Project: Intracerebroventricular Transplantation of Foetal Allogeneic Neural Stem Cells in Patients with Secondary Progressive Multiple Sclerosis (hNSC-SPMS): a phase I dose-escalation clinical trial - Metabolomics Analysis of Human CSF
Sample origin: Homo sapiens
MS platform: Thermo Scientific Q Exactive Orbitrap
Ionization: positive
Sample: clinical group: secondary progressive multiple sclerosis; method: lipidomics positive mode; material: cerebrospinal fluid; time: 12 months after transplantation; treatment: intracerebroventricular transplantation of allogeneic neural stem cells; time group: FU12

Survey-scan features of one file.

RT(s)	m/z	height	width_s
43	568.9984	2.9e4	34
45	331.1054	2.3e5	9
45	287.0967	1.1e5	8
45	290.0581	4.2e4	5
45	489.0706	3.7e4	13
45	593.1569	2.6e4	31
45	346.9785	2.5e4	19
45	206.1750	2.5e4	37
45	635.0226	2.3e4	10
45	169.1334	2.3e4	36
46	333.1183	2.8e5	6
46	284.1207	2.6e5	8
46	266.0691	2.5e5	8
46	271.0479	2.5e5	8
46	285.1172	2.4e5	8
46	338.1081	2.4e5	6
46	329.1262	2.3e5	9
46	228.0209	2.1e5	8
46	249.0572	1.8e5	8
46	397.0828	1.8e5	6
46	334.1155	1.7e5	6
46	229.0187	1.5e5	8
46	265.0891	1.5e5	8
46	266.0866	1.4e5	6
46	137.7195	1.4e5	6
46	251.0366	1.4e5	8
46	250.0553	1.3e5	8
46	359.1185	1.1e5	8
46	375.0299	1.1e5	6
46	252.0347	1.0e5	8
46	302.0576	1.0e5	5
46	230.0004	1.0e5	8
46	286.0993	9.7e4	9
46	209.0112	9.7e4	6
46	222.0049	9.3e4	46
46	230.9806	8.7e4	8
46	210.9904	7.5e4	6
46	419.0776	7.5e4	5
46	343.0884	7.5e4	9
46	270.0676	7.4e4	6
46	288.0781	7.3e4	6
46	230.9980	7.1e4	10
46	253.0158	7.0e4	6
46	419.0646	7.0e4	6
46	268.9785	6.6e4	9
46	253.9962	5.8e4	6
46	284.0290	5.5e4	5
46	268.0887	5.3e4	10
46	208.0312	5.1e4	6
46	192.9794	4.6e4	8
46	209.0283	4.3e4	8
46	553.0207	3.7e4	35
46	249.0080	2.6e4	26
46	218.1751	2.5e4	36
46	142.0712	1.9e4	17
47	439.1992	2.6e5	8
47	846.4404	1.3e5	5
47	519.1964	1.3e5	8
47	166.0515	1.1e5	73
47	431.0036	5.6e4	35
47	448.1167	3.4e4	37
47	515.2753	3.4e4	6
47	148.1331	3.1e4	34
47	171.1127	3.0e4	35
47	595.0093	2.9e4	21
47	612.1643	2.7e4	11
47	156.1019	2.7e4	37
47	197.1284	2.6e4	35
47	483.1538	2.6e4	37
47	144.1018	2.2e4	26
47	151.0240	2.2e4	8
48	446.2531	1.7e5	8
48	397.2006	1.7e5	9
48	295.1172	1.5e5	8
48	135.0803	9.9e4	8
48	529.2906	7.8e4	9
48	488.2999	7.7e4	9
48	504.2957	6.6e4	8
48	516.3320	6.3e4	8
48	490.2797	6.0e4	10
48	471.0182	5.9e4	35
48	204.0900	5.0e4	57
48	486.9954	4.5e4	55
48	183.0978	4.0e4	42
48	540.1468	3.2e4	22
48	203.0931	3.1e4	32
48	242.1235	2.3e4	22
48	220.9710	2.1e4	22
50	167.0484	1.4e5	61
50	183.0614	1.2e5	67
50	226.1089	7.3e4	75
50	455.2530	5.6e4	5
50	166.0543	4.5e4	59
50	611.1661	2.2e4	32
50	223.1438	2.1e4	28
51	222.0550	7.3e4	62
51	199.0389	4.4e4	60
52	389.0152	8.8e4	55
52	206.0773	8.4e4	57
52	343.2951	6.9e4	8
52	404.9927	6.5e4	54
52	240.2319	3.4e4	6
52	184.1332	2.1e4	18
54	365.2772	4.5e4	8
54	350.0015	3.2e4	27
54	157.0971	2.5e4	35
55	335.1252	1.1e5	10
55	353.0693	4.6e4	13
57	142.0348	1.9e5	65
57	225.0716	3.2e4	36
57	415.1503	3.0e4	10
59	486.0946	6.3e4	7
59	202.0559	4.4e4	36
59	228.2685	4.0e4	7
59	505.1982	3.4e4	17
59	521.1833	2.7e4	18
59	242.0890	2.4e4	18
59	300.0237	2.2e4	19
59	204.1594	2.1e4	16
59	432.0051	2.0e4	12
59	325.2011	1.9e4	5
60	160.0453	3.8e4	55
60	367.2451	3.3e4	36
60	363.1559	3.1e4	21
60	457.1982	3.0e4	17
60	280.9540	3.0e4	40
60	381.1667	2.5e4	18
60	241.0493	2.4e4	19
60	139.1229	2.2e4	27
60	218.0329	2.1e4	18
60	139.0178	2.0e4	19
60	200.1130	2.0e4	14
60	420.9697	2.0e4	17
60	442.2279	2.0e4	13
61	244.1029	1.0e5	75
61	179.0762	4.6e4	39
61	284.2948	2.4e4	17
61	186.1488	2.4e4	28
61	612.1633	2.2e4	13
61	499.2456	2.0e4	10
61	505.0856	2.0e4	8
61	424.2170	1.8e4	10
63	413.0728	2.7e5	10
63	429.0468	9.8e4	10
63	227.1057	8.8e4	42
63	391.0907	4.4e4	9
63	307.0624	3.1e4	30
63	153.1021	2.8e4	40
63	364.9788	2.3e4	16
63	487.1879	2.0e4	16
64	349.0004	7.7e4	28
64	597.2000	4.1e4	60
64	262.1496	3.3e4	26
64	346.1257	3.0e4	22
64	269.2471	2.9e4	35
64	487.2800	2.5e4	7
64	582.2066	2.3e4	18
64	301.0443	2.1e4	13
64	172.0967	2.0e4	16
64	162.0664	1.9e4	14
64	208.0252	1.7e4	14
64	323.0396	1.7e4	13
65	185.0821	2.0e5	109
65	487.0916	1.5e5	9
65	503.0653	9.5e4	6
65	297.2035	9.2e4	5
65	407.1011	5.2e4	6
65	465.1097	4.1e4	5
65	448.0994	3.8e4	6
65	199.0752	3.3e4	37
65	329.2683	2.3e4	10
65	261.1203	1.7e4	12
67	309.2057	2.3e5	8
67	158.0124	1.1e5	61
67	385.1192	5.3e4	8
67	331.1879	3.9e4	5
67	348.0388	3.0e4	24
67	271.2262	2.8e4	37
67	307.0122	2.2e4	19
67	369.0668	1.9e4	17
68	204.1165	2.7e4	14
68	319.0550	2.0e4	18
69	202.1286	6.2e4	66
69	128.1070	4.1e4	64
69	211.1439	4.0e4	61
69	439.1872	3.1e4	14
69	144.0324	2.9e4	39
69	186.0856	2.8e4	35
70	359.0560	1.6e5	14
70	419.0649	1.1e5	6
70	137.7193	9.4e4	9
70	172.1331	9.0e4	189
70	168.1020	6.0e4	73
70	200.9964	4.6e4	61
70	390.0167	3.2e4	47
72	287.0966	2.7e5	7
72	230.9805	2.5e5	7
72	140.0017	2.3e5	84
72	288.0780	2.0e5	7
72	161.0657	1.8e5	109
72	289.0757	1.7e5	7
72	253.0158	1.6e5	7
72	271.0652	1.6e5	7
72	290.0579	1.4e5	6
72	413.0612	1.2e5	7
72	308.1163	1.1e5	7
72	291.0555	9.1e4	9
72	176.9845	8.6e4	6
72	438.6153	8.4e4	6
72	327.2526	8.3e4	23
72	333.0846	8.2e4	6
72	291.0378	7.9e4	7
72	327.1467	7.6e4	7
72	273.0271	7.0e4	5
72	273.0446	6.2e4	7
72	377.1956	4.2e4	33
73	266.0866	2.8e5	7
73	267.0341	2.7e5	7
73	230.9979	2.6e5	7
73	266.9979	2.6e5	6
73	208.0310	2.5e5	7
73	472.1024	2.3e5	5
73	153.0032	2.2e5	5
73	152.0235	2.2e5	6
73	194.0297	2.1e5	6
73	373.0806	1.9e5	11
73	417.1230	1.9e5	9
73	303.0547	1.8e5	7
73	192.9792	1.7e5	7
73	177.1258	1.7e5	7
73	170.0340	1.6e5	5
73	193.0500	1.6e5	6
73	268.0886	1.6e5	9
73	253.9962	1.5e5	7
73	254.0138	1.5e5	7
73	153.0207	1.5e5	6
73	308.0251	1.4e5	7
73	270.0673	1.3e5	9
73	143.0550	1.2e5	81
73	487.0779	1.2e5	5
73	473.0998	1.2e5	6
73	433.0619	1.1e5	7
73	171.0313	1.1e5	6
73	449.0499	1.1e5	6
73	134.6398	1.0e5	7
73	272.0475	1.0e5	6
73	447.1638	9.6e4	7
73	208.0397	8.3e4	7
73	345.0668	7.3e4	7
73	178.4757	6.9e4	6
73	396.0693	6.8e4	5
73	125.1003	6.4e4	6
73	596.2018	6.3e4	60
73	515.0656	6.1e4	7
73	234.0067	5.9e4	5
73	328.0904	4.7e4	36
73	154.0973	3.7e4	61
73	421.0628	3.6e4	6
73	596.2231	3.3e4	56
74	473.0809	1.4e5	4
74	361.0072	1.3e5	5
74	533.1381	1.0e5	5
74	382.0441	8.7e4	6
74	401.0744	8.4e4	5
74	265.0185	6.7e4	7
74	455.2531	6.0e4	7
74	247.0115	5.9e4	10
74	671.2174	5.9e4	38
74	171.1490	4.8e4	62
74	184.0566	3.5e4	48
75	373.2942	2.1e5	7
75	411.2499	1.8e5	6
75	390.3207	1.3e5	6
75	397.2920	1.3e5	9
75	304.2994	8.7e4	12
75	339.2888	8.6e4	14
75	265.2520	8.0e4	13
75	483.2713	7.5e4	37
75	243.1188	4.0e4	56
75	358.3026	3.5e4	11
77	419.2616	4.9e4	32
77	383.0469	4.9e4	16
77	286.9962	4.3e4	14
78	241.0857	2.1e5	61
78	479.3197	6.8e4	41
78	322.9896	5.7e4	45
78	185.1283	3.1e4	59
79	205.0857	6.2e4	23
79	411.0097	5.7e4	15
79	230.2475	5.6e4	23
79	248.0048	5.5e4	14
79	201.0628	3.6e4	59
79	284.9720	3.1e4	15
80	313.1432	8.0e4	20
80	251.1636	7.2e4	33
80	262.1494	4.3e4	15
80	556.4412	3.8e4	11
80	199.0752	3.8e4	13
80	198.9888	3.5e4	10
80	471.0181	3.5e4	9
80	183.0114	3.1e4	11
80	433.0036	2.8e4	8
80	182.0315	2.8e4	9
80	527.3193	2.5e4	8
80	540.1470	2.5e4	5
80	368.0711	2.4e4	8
80	197.1283	2.3e4	6
82	486.0943	8.9e4	8
82	371.3265	5.1e4	5
82	331.0038	3.7e4	14
82	418.2217	2.9e4	9
82	512.4153	2.7e4	10
82	209.1279	2.2e4	5
83	496.3392	1.3e5	6
83	263.1336	7.0e4	47
83	301.1405	6.1e4	39
83	288.9918	3.9e4	13
83	348.0385	3.1e4	10
83	431.0032	3.1e4	10
83	182.0661	2.8e4	6
84	349.0002	5.8e4	15
84	228.1593	5.0e4	60
84	521.1359	4.3e4	60
84	179.0762	4.2e4	13
84	281.9516	3.7e4	11
84	260.0802	3.5e4	13
84	144.0324	2.6e4	10
84	130.1590	2.5e4	6
84	258.2789	2.3e4	5
85	326.0932	1.1e5	63
85	539.1277	9.6e4	5
85	367.0699	8.1e4	46
85	342.0711	5.8e4	15
85	461.2890	4.3e4	15
85	269.2471	3.8e4	15
85	346.1255	3.8e4	15
85	284.3311	3.4e4	5
85	204.1163	3.3e4	8
85	187.1440	3.1e4	15
85	371.3151	2.9e4	14
85	201.0970	2.6e4	13
87	561.1099	1.9e5	6
87	399.2501	1.4e5	6
87	298.3465	8.7e4	10
87	465.1095	6.9e4	6
87	218.0323	2.4e4	11
88	521.1175	1.8e5	6
88	447.0987	1.7e5	10
88	487.0924	1.5e5	10
88	597.1803	1.4e5	5
88	522.3550	1.2e5	5
88	577.0837	1.0e5	6
88	326.3779	8.2e4	6
88	503.0658	5.6e4	5
88	670.2177	5.0e4	45
88	467.2616	3.6e4	11
88	146.1538	2.5e4	9
89	285.2421	2.8e5	5
89	385.2429	1.7e5	6
89	279.1477	4.2e4	16
89	347.1210	3.5e4	14
89	297.2420	2.7e4	13
90	618.1000	1.4e5	9
92	632.1529	1.4e5	5
92	139.1228	4.3e4	15
93	524.1813	2.6e5	5
93	359.0629	2.5e5	8
93	243.0709	2.4e5	4
93	253.0158	2.2e5	7
93	546.1211	1.9e5	5
93	289.0758	1.9e5	10
93	418.1246	1.7e5	10
93	265.0193	1.6e5	8
93	547.1177	1.5e5	4
93	267.9980	1.3e5	10
93	147.0624	1.1e5	6
93	523.0678	1.1e5	7
93	247.0117	9.0e4	11
93	218.0698	8.9e4	67
93	497.1700	8.7e4	10
93	324.9853	8.4e4	6
93	272.0476	7.8e4	8
93	140.9856	4.6e4	68
94	177.1258	2.7e5	7
94	133.0133	2.5e5	7
94	194.0298	2.5e5	8
94	192.9797	2.4e5	7
94	253.9961	2.3e5	7
94	357.0498	2.3e5	17
94	153.0207	2.1e5	8
94	308.0253	1.9e5	8
94	125.1004	1.9e5	10
94	254.0138	1.9e5	6
94	134.6398	1.9e5	8
94	270.0679	1.9e5	8
94	290.0583	1.8e5	8
94	268.0885	1.8e5	7
94	235.1177	1.7e5	10
94	345.0670	1.7e5	8
94	255.1075	1.7e5	8
